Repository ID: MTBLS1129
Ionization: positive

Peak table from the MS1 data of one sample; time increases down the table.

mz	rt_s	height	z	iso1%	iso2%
717.597	142	7.0e3	2	106	-
567.496	142	6.1e3	-	-	-
529.275	142	6.0e3	2	38	-
547.631	142	5.8e3	-	-	-
480.046	142	4.7e3	-	-	-
472.851	142	4.4e3	-	-	-
529.024	142	4.3e3	2	68	-
640.087	142	4.0e3	-	-	-
466.229	142	3.9e3	-	-	-
410.978	142	3.7e3	-	-	-
727.589	142	3.3e3	-	-	-
727.338	142	3.0e3	2	53	-
713.853	142	3.0e3	2	47	-
943.810	142	2.9e3	3	126	-
581.870	142	2.7e3	-	-	-
681.850	142	2.7e3	-	-	-
574.883	142	5.5e3	-	-	-
411.232	142	3.5e3	-	-	-
456.480	142	2.7e3	-	-	-
714.101	142	2.6e3	-	-	-
734.299	142	1.1e4	1	31	-
410.229	142	7.7e3	2	44	-
512.275	142	4.9e3	-	-	-
387.128	142	4.4e3	2	44	-
378.639	142	2.8e3	-	-	-
456.725	142	2.7e3	-	-	-
475.481	142	2.7e3	-	-	-
405.601	142	2.5e3	-	-	-
457.906	142	2.5e3	-	-	-
577.262	143	8.2e3	-	-	-
441.331	143	6.0e3	1	27	-
126.990	143	5.2e3	-	-	-
336.188	143	3.6e3	-	-	-
341.856	143	3.3e3	-	-	-
256.954	143	2.9e3	-	-	-
383.128	143	2.6e3	-	-	-
114.090	143	1.2e4	-	-	-
273.955	143	7.8e3	-	-	-
313.188	143	2.5e3	-	-	-
379.631	143	2.4e3	-	-	-
218.148	143	7.0e3	-	-	-
682.041	143	4.0e3	3	107	-
682.712	143	2.6e3	-	-	-
236.070	143	5.1e3	-	-	-
435.234	143	2.5e3	-	-	-
220.026	143	2.5e3	-	-	-
509.604	144	4.0e3	3	63	-
525.282	144	4.0e3	-	-	-
145.000	144	2.5e3	-	-	-
346.215	144	2.5e3	-	-	-
590.304	144	4.3e3	-	-	-
692.046	144	4.2e3	3	119	-
419.895	144	3.2e3	-	-	-
500.771	144	2.6e3	-	-	-
472.921	144	5.8e3	3	82	-
367.200	144	2.6e3	-	-	-
472.931	145	7.0e3	-	-	-
414.227	145	4.0e3	3	91	-
466.923	145	6.7e3	3	72	-
676.835	145	3.9e3	-	-	-
301.073	145	2.9e3	-	-	-
455.211	145	2.9e3	3	66	-
676.335	145	1.1e4	-	-	-
676.090	145	7.7e3	2	115	-
558.287	145	7.2e3	-	-	-
273.951	145	6.9e3	-	-	-
339.164	145	4.2e3	-	-	-
549.061	145	3.7e3	-	-	-
685.823	145	3.5e3	-	-	-
548.863	145	2.9e3	-	-	-
547.957	145	2.6e3	-	-	-
676.080	146	7.1e3	2	123	-
743.712	146	2.8e3	1	42	-
487.507	146	2.8e3	-	-	-
487.257	146	2.7e3	-	-	-
160.074	146	8.9e3	-	-	-
178.085	146	4.9e3	-	-	-
464.566	146	3.4e3	3	82	-
558.042	146	7.4e3	2	68	-
321.130	146	3.5e3	-	-	-
558.786	146	2.5e3	-	-	-
567.777	146	2.4e3	2	47	-
362.636	147	1.6e4	-	-	-
155.153	147	7.9e3	-	-	-
381.609	147	7.1e3	2	24	-
513.266	147	5.4e3	1	25	-
627.325	147	5.3e3	1	34	-
662.338	147	3.4e3	3	100	-
373.620	147	2.8e3	-	-	-
300.200	147	2.7e3	-	-	-
174.053	147	2.6e3	-	-	-
354.648	147	2.5e3	2	62	-
341.635	147	2.4e3	-	-	-
504.936	147	1.5e4	3	85	-
255.942	147	1.3e4	-	-	-
236.999	147	4.5e3	-	-	-
218.977	147	4.4e3	-	-	-
274.965	147	3.1e3	-	-	-
517.586	147	3.0e3	3	67	-
89.506	147	3.5e3	-	-	-
271.916	147	2.8e3	-	-	-
339.068	147	2.5e3	-	-	-
218.148	148	6.5e3	1	17	-
435.210	148	6.1e3	-	-	-
651.807	148	4.8e3	2	68	-
447.861	148	3.2e3	-	-	-
547.950	148	3.1e3	3	92	-
278.024	148	3.0e3	-	-	-
229.139	148	2.7e3	-	-	-
548.281	148	2.5e3	3	70	-
458.552	149	1.3e4	3	66	-
687.323	149	5.2e3	2	70	-
471.205	149	4.9e3	-	-	-
353.653	149	2.7e3	-	-	-
477.561	149	9.0e3	3	75	-
630.812	149	2.8e3	2	52	-
301.118	149	5.9e3	1	19	-
424.897	149	4.8e3	-	-	-
384.771	149	4.6e3	2	56	-
255.010	149	3.1e3	-	-	-
570.537	149	2.7e3	-	-	-
505.263	149	1.1e4	3	74	-
779.854	150	1.5e4	2	89	-
514.916	150	1.0e4	3	97	-
532.889	150	9.7e3	3	87	-
507.599	150	8.0e3	-	-	-
399.920	150	7.2e3	-	-	-
507.925	150	6.1e3	3	58	-
527.565	150	4.1e3	3	76	-
798.825	150	3.9e3	-	-	-
790.841	150	3.3e3	1	45	-
791.352	150	2.7e3	-	-	-
396.175	150	2.7e3	-	-	-
525.570	150	2.6e3	3	78	-
771.869	150	1.2e4	2	83	-
505.595	150	7.6e3	3	49	-
400.173	150	6.1e3	-	-	-
670.305	150	3.6e3	-	-	-
545.542	150	3.2e3	-	-	-
851.457	150	3.1e3	1	47	-
585.377	151	5.9e3	-	-	-
352.218	151	4.8e3	2	42	-
429.252	151	1.2e4	-	-	-
188.919	151	1.2e4	-	-	-
273.955	151	1.0e4	-	-	-
88.021	151	1.0e4	-	-	-
120.079	151	7.9e3	-	-	-
100.111	151	7.2e3	-	-	-
229.143	151	5.0e3	-	-	-
216.949	151	3.5e3	-	-	-
403.239	151	2.7e3	-	-	-
176.553	151	4.9e3	-	-	-
339.066	151	2.9e3	-	-	-
536.225	152	6.4e3	-	-	-
490.212	152	5.2e3	-	-	-
488.286	152	4.1e3	-	-	-
388.936	152	3.9e3	-	-	-
552.610	152	3.5e3	3	113	-
450.267	152	3.0e3	-	-	-
535.881	152	8.1e3	-	-	-
517.908	152	8.0e3	1	27	-
518.249	152	7.4e3	-	-	-
784.345	152	7.1e3	2	70	-
402.165	152	7.0e3	-	-	-
402.416	152	5.2e3	-	-	-
776.363	152	4.3e3	2	94	-
530.558	152	4.2e3	3	86	-
517.770	152	4.1e3	-	-	-
512.247	152	4.1e3	-	-	-
388.685	152	3.7e3	-	-	-
146.059	152	3.5e3	-	-	-
448.746	152	3.5e3	-	-	-
803.318	152	2.9e3	-	-	-
548.531	152	2.9e3	3	89	-
417.244	152	2.7e3	1	39	-
410.005	152	2.6e3	-	-	-
456.726	152	7.4e3	-	-	-
304.821	152	6.4e3	3	59	-
295.128	152	4.9e3	-	-	-
874.493	152	2.9e3	-	-	-
338.209	152	2.7e3	-	-	-
485.024	152	2.5e3	-	-	-
437.753	153	1.0e4	-	-	-
560.257	153	1.0e4	3	94	-
820.903	153	9.6e3	2	84	-
594.805	153	6.2e3	2	59	-
195.086	153	4.6e3	-	-	-
507.283	153	4.2e3	2	64	-
839.880	153	3.5e3	2	66	-
547.608	153	2.9e3	3	70	-
366.214	153	2.7e3	-	-	-
130.159	153	4.4e3	-	-	-
656.326	153	2.9e3	-	-	-
528.788	153	2.9e3	1	46	-
572.903	153	2.8e3	3	77	-
831.889	153	2.6e3	1	47	-
478.778	153	2.5e3	-	-	-
344.227	153	1.5e4	1	18	-
384.238	153	5.5e3	2	48	-
236.070	153	4.4e3	-	-	-
301.694	153	2.8e3	-	-	-
481.224	154	4.9e3	2	47	-
365.157	154	3.9e3	-	-	-
667.318	154	2.6e3	-	-	-
547.758	154	1.1e4	2	52	-
519.247	154	4.8e3	2	56	-
218.971	154	4.2e3	-	-	-
147.034	154	4.1e3	-	-	-
378.161	154	4.9e3	-	-	-
464.246	154	4.4e3	-	-	-
199.187	154	4.4e3	-	-	-
415.562	154	3.4e3	-	-	-
379.241	154	3.3e3	2	50	-
544.695	154	2.7e3	-	-	-
249.918	154	2.6e3	-	-	-
544.487	154	2.4e3	-	-	-
358.200	155	6.6e3	-	-	-
463.905	155	5.2e3	-	-	-
491.755	155	3.5e3	-	-	-
372.220	155	3.2e3	2	49	-
374.203	155	2.4e3	-	-	-
115.961	155	2.4e3	-	-	-
255.942	155	1.3e4	-	-	-
526.294	155	5.1e3	2	32	-
526.045	155	4.7e3	2	65	-
404.245	155	3.5e3	-	-	-
471.596	155	8.5e3	3	79	-
246.170	155	6.7e3	-	-	-
218.974	155	4.7e3	-	-	-
472.278	155	4.1e3	-	-	-
583.279	156	1.0e4	2	55	-
386.732	156	6.5e3	2	40	-
401.834	156	3.5e3	-	-	-
828.756	156	3.4e3	-	-	-
621.319	156	5.6e3	-	-	-
621.454	156	5.4e3	-	-	-
709.649	156	5.3e3	-	-	-
710.508	156	5.2e3	-	-	-
993.503	156	4.3e3	-	-	-
834.414	156	3.5e3	3	75	-
229.139	156	2.8e3	-	-	-
621.701	156	2.6e3	-	-	-
715.218	156	2.6e3	-	-	-
834.245	156	2.5e3	3	126	-
494.276	156	2.5e3	-	-	-
460.837	156	1.5e4	3	69	-
828.091	156	1.4e4	-	-	-
709.793	156	1.3e4	-	-	-
827.924	156	1.1e4	3	147	-
653.066	156	1.0e4	-	-	-
207.148	156	9.6e3	-	-	-
710.371	156	9.5e3	-	-	-
663.792	156	8.9e3	2	72	-
828.427	156	8.9e3	-	-	-
336.398	156	6.3e3	-	-	-
425.141	156	6.2e3	-	-	-
435.538	156	5.2e3	3	88	-
682.768	156	4.6e3	2	66	-
336.645	156	4.6e3	-	-	-
455.847	156	4.6e3	-	-	-
452.733	156	4.4e3	-	-	-
453.512	156	4.1e3	-	-	-
621.579	156	4.0e3	-	-	-
993.709	156	3.2e3	-	-	-
828.254	157	1.1e4	-	-	-
443.198	157	8.5e3	3	55	-
516.291	157	7.3e3	2	62	-
449.191	157	6.3e3	3	54	-
690.750	157	5.7e3	2	74	-
473.487	157	4.3e3	3	58	-
403.890	157	2.9e3	-	-	-
477.666	157	2.6e3	-	-	-
605.326	157	3.8e3	-	-	-
177.137	157	3.6e3	-	-	-
409.214	157	3.1e3	-	-	-
399.519	157	2.6e3	3	63	-
663.379	157	7.2e3	-	-	-
455.239	157	5.2e3	-	-	-
498.784	157	2.7e3	-	-	-
383.898	158	5.5e3	3	62	-
341.682	158	4.9e3	-	-	-
236.999	158	4.9e3	-	-	-
575.340	158	3.5e3	-	-	-
366.201	158	2.5e3	-	-	-
458.036	158	2.8e3	-	-	-
343.232	158	2.7e3	-	-	-
753.325	158	2.5e3	-	-	-
733.842	158	9.8e3	2	67	-
502.218	158	6.6e3	3	90	-
236.995	158	4.4e3	-	-	-
246.170	159	8.7e3	-	-	-
564.977	159	5.8e3	3	82	-
483.939	159	4.4e3	-	-	-
484.267	159	3.7e3	-	-	-
762.722	159	3.7e3	-	-	-
363.455	159	3.7e3	-	-	-
346.195	159	2.9e3	-	-	-
494.779	159	8.3e3	-	-	-
495.272	159	4.5e3	-	-	-
424.234	159	3.8e3	-	-	-
190.088	159	3.8e3	-	-	-
432.221	159	3.6e3	-	-	-
725.394	159	3.5e3	2	99	-
325.205	159	4.9e3	-	-	-
458.255	159	4.3e3	-	-	-
366.903	159	3.0e3	-	-	-
491.254	160	6.4e3	2	42	-
359.497	160	4.6e3	-	-	-
218.977	160	4.3e3	-	-	-
362.237	160	4.3e3	-	-	-
389.249	160	3.8e3	-	-	-
487.302	160	2.8e3	2	47	-
519.765	160	1.4e4	2	48	-
371.228	160	1.3e4	-	-	-
409.182	160	3.1e3	-	-	-
538.740	160	2.9e3	2	65	-
255.942	160	1.3e4	-	-	-
302.928	160	2.8e3	-	-	-
667.097	160	2.5e3	-	-	-
433.198	161	2.8e3	-	-	-
272.186	161	1.5e4	-	-	-
417.702	161	6.4e3	-	-	-
377.143	161	5.8e3	-	-	-
336.192	161	4.7e3	-	-	-
556.266	161	4.4e3	3	91	-
814.919	161	4.1e3	-	-	-
409.214	161	3.9e3	2	72	-
672.358	161	2.5e3	-	-	-
537.618	161	2.4e3	-	-	-
255.945	161	1.3e4	-	-	-
328.157	161	8.9e3	-	-	-
417.451	161	7.0e3	2	51	-
219.108	161	4.7e3	-	-	-
306.144	161	2.8e3	-	-	-
147.091	162	1.4e4	1	10	-
215.125	162	1.2e4	-	-	-
575.300	162	8.2e3	3	93	-
504.587	162	7.1e3	-	-	-
273.951	162	6.4e3	-	-	-
330.200	162	4.4e3	-	-	-
512.609	162	3.3e3	3	84	-
505.258	162	2.7e3	-	-	-
541.283	162	1.0e4	2	62	-
777.884	162	9.9e3	2	47	-
759.173	162	8.6e3	-	-	-
437.870	162	5.8e3	-	-	-
777.634	162	5.8e3	2	130	-
438.199	162	4.5e3	-	-	-
948.459	162	4.4e3	2	61	-
207.123	162	3.3e3	-	-	-
759.572	162	2.9e3	-	-	-
282.907	162	2.9e3	-	-	-
349.537	162	2.8e3	-	-	-
526.538	162	2.6e3	-	-	-
271.916	162	2.5e3	-	-	-
766.764	162	2.5e3	-	-	-
393.758	162	1.1e4	2	45	-
758.972	162	1.1e4	-	-	-
758.776	162	8.6e3	-	-	-
759.374	162	6.3e3	-	-	-
948.217	162	4.0e3	2	109	-
758.576	162	3.6e3	-	-	-
397.194	162	3.2e3	-	-	-
328.903	162	2.6e3	-	-	-
413.247	162	2.5e3	-	-	-
272.933	163	8.1e3	-	-	-
486.586	163	5.1e3	-	-	-
584.106	163	2.8e3	-	-	-
416.739	163	2.5e3	2	69	-
218.151	163	7.0e3	-	-	-
273.955	163	6.2e3	-	-	-
583.703	163	5.6e3	-	-	-
457.788	163	4.7e3	2	51	-
257.979	163	4.6e3	-	-	-
486.756	163	4.0e3	-	-	-
583.901	163	3.9e3	-	-	-
516.309	163	3.2e3	-	-	-
486.927	163	2.8e3	-	-	-
491.934	164	1.3e4	3	75	-
737.389	164	4.5e3	2	96	-
302.924	164	2.7e3	-	-	-
115.959	164	2.7e3	-	-	-
600.382	165	8.4e3	1	25	-
415.251	165	7.7e3	-	-	-
405.163	165	5.2e3	-	-	-
447.267	165	5.0e3	-	-	-
588.268	165	4.9e3	2	73	-
600.874	165	4.6e3	-	-	-
500.314	165	3.9e3	-	-	-
607.248	165	3.4e3	2	61	-
599.388	165	1.2e4	-	-	-
218.974	165	4.4e3	-	-	-
343.537	165	4.2e3	3	75	-
592.654	165	3.5e3	-	-	-
538.782	165	2.9e3	-	-	-
365.863	165	2.7e3	-	-	-
274.968	165	2.7e3	-	-	-
300.200	166	5.7e3	2	48	-
263.138	166	5.5e3	-	-	-
596.646	166	5.0e3	3	76	-
